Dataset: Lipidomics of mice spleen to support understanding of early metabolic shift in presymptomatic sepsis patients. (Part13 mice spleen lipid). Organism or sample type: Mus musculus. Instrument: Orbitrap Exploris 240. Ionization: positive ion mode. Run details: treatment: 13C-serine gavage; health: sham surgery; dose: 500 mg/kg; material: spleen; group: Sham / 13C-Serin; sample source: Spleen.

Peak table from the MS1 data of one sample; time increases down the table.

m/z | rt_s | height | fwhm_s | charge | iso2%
818.242 | 334 | 1.0e6 | 5 | 1 | 60
1034.798 | 334 | 4.6e5 | 6 | 1 | 18
746.154 | 334 | 3.3e5 | 5 | - | -
747.152 | 334 | 2.6e5 | 6 | 1 | 26
345.604 | 334 | 2.2e5 | 6 | 3 | -
927.253 | 337 | 2.2e5 | 6 | 1 | -
788.269 | 338 | 4.0e5 | 6 | 1 | 57
926.252 | 338 | 2.2e5 | 7 | - | -
650.470 | 338 | 3.4e5 | 7 | 1 | -
612.200 | 340 | 1.6e6 | 7 | 1 | 40
955.245 | 340 | 4.4e5 | 7 | 1 | 45
954.243 | 340 | 4.3e5 | 7 | - | -
917.146 | 340 | 2.4e5 | 6 | 1 | -
912.197 | 340 | 2.6e6 | 7 | 1 | 74
933.127 | 340 | 3.5e5 | 6 | 1 | 79
877.160 | 340 | 2.1e5 | 6 | 1 | 89
940.228 | 341 | 1.6e6 | 5 | 1 | 83
968.260 | 341 | 1.3e6 | 7 | 1 | 72
902.575 | 342 | 1.3e6 | 7 | 1 | 20
726.531 | 342 | 6.0e5 | 6 | 1 | -
885.549 | 342 | 2.5e5 | 7 | 1 | 27
754.563 | 343 | 2.4e6 | 5 | 1 | 15
698.499 | 343 | 1.8e6 | 5 | 1 | 11
740.546 | 343 | 3.6e5 | 5 | 1 | -
852.554 | 343 | 2.5e5 | 9 | 1 | -
762.507 | 344 | 4.2e5 | 6 | 1 | 20
784.513 | 344 | 1.3e6 | 7 | 1 | 18
812.523 | 344 | 5.1e5 | 7 | 1 | 13
840.575 | 344 | 2.5e5 | 6 | 1 | 22
832.295 | 345 | 2.4e5 | 5 | 1 | 52
714.214 | 346 | 6.8e5 | 6 | 1 | 53
801.162 | 346 | 3.2e5 | 6 | - | -
878.249 | 346 | 2.4e5 | 5 | 1 | 68
864.232 | 346 | 8.0e5 | 4 | 1 | 74
802.163 | 346 | 3.1e5 | 5 | 1 | 30
857.130 | 346 | 2.2e5 | 5 | 1 | 89
728.230 | 346 | 2.1e5 | 7 | - | -
394.346 | 348 | 2.4e5 | 4 | - | -
804.553 | 348 | 3.0e5 | 8 | 1 | -
393.339 | 348 | 2.7e5 | 6 | - | -
686.470 | 348 | 2.3e5 | 9 | 1 | -
968.260 | 350 | 2.4e6 | 7 | 1 | 79
940.229 | 350 | 2.2e6 | 5 | 1 | 74
954.244 | 350 | 7.2e5 | 7 | 1 | 87
934.127 | 350 | 4.4e5 | 7 | 1 | 54
933.127 | 350 | 4.3e5 | 7 | - | -
917.146 | 350 | 3.2e5 | 6 | - | -
918.147 | 350 | 3.1e5 | 6 | 1 | 56
877.160 | 350 | 2.8e5 | 5 | 1 | -
788.269 | 350 | 2.5e5 | 7 | - | -
790.575 | 350 | 2.3e5 | 8 | 1 | -
914.545 | 351 | 3.1e5 | 7 | 1 | 43
858.483 | 351 | 2.6e5 | 7 | 1 | 36
689.560 | 352 | 1.2e6 | 7 | 1 | 11
787.066 | 352 | 2.5e5 | 7 | 2 | -
371.101 | 353 | 2.0e6 | 6 | 1 | 17
654.247 | 353 | 1.4e6 | 6 | 1 | 45
445.120 | 353 | 6.4e5 | 7 | 1 | 27
647.145 | 353 | 4.0e5 | 5 | 1 | 44
811.531 | 353 | 3.0e5 | 10 | - | -
525.046 | 353 | 2.4e5 | 7 | 3 | -
856.585 | 354 | 6.9e5 | 7 | 1 | -
668.263 | 354 | 3.3e5 | 5 | 1 | -
355.070 | 354 | 3.0e5 | 6 | - | -
810.528 | 355 | 5.5e5 | 11 | - | -
368.389 | 355 | 4.5e5 | 5 | 1 | -
517.902 | 355 | 4.5e5 | 7 | 2 | -
760.512 | 357 | 3.6e5 | 7 | 1 | -
792.552 | 357 | 2.7e5 | 7 | 1 | 18
790.212 | 358 | 1.2e6 | 7 | 1 | 51
804.225 | 359 | 5.3e5 | 6 | 1 | 57
783.110 | 359 | 3.8e5 | 6 | 1 | 77
818.241 | 359 | 3.1e5 | 6 | 1 | 71
745.154 | 359 | 2.3e5 | 6 | 1 | 64
593.158 | 359 | 2.2e6 | 6 | 1 | 41
670.242 | 359 | 6.7e5 | 7 | 1 | -
692.523 | 360 | 2.3e5 | 8 | 1 | 25
972.164 | 362 | 2.3e5 | 6 | 1 | 86
689.184 | 365 | 2.7e5 | 3 | - | -
685.187 | 365 | 2.4e6 | 5 | - | -
788.522 | 365 | 2.1e6 | 8 | 1 | -
723.142 | 365 | 8.2e5 | 5 | 1 | -
847.605 | 365 | 2.4e5 | 3 | - | -
686.186 | 366 | 1.8e6 | 7 | - | -
595.136 | 366 | 1.7e6 | 5 | 1 | 47
687.185 | 366 | 1.6e6 | 5 | - | -
781.557 | 366 | 1.5e6 | 8 | - | -
828.552 | 366 | 7.8e5 | 5 | 1 | -
832.583 | 367 | 4.3e5 | 3 | - | -
864.267 | 369 | 2.4e6 | 6 | 1 | 55
891.278 | 369 | 2.4e6 | 6 | - | -
268.978 | 369 | 1.8e6 | 6 | - | -
225.043 | 369 | 1.6e6 | 5 | - | -
356.070 | 369 | 1.4e6 | 6 | - | -
357.067 | 369 | 1.1e6 | 6 | - | -
738.508 | 369 | 1.1e6 | 5 | - | -
906.372 | 369 | 8.6e5 | 6 | - | -
877.262 | 370 | 2.4e6 | 8 | - | -
853.357 | 370 | 1.7e6 | 6 | - | -
285.010 | 370 | 1.5e6 | 6 | - | -
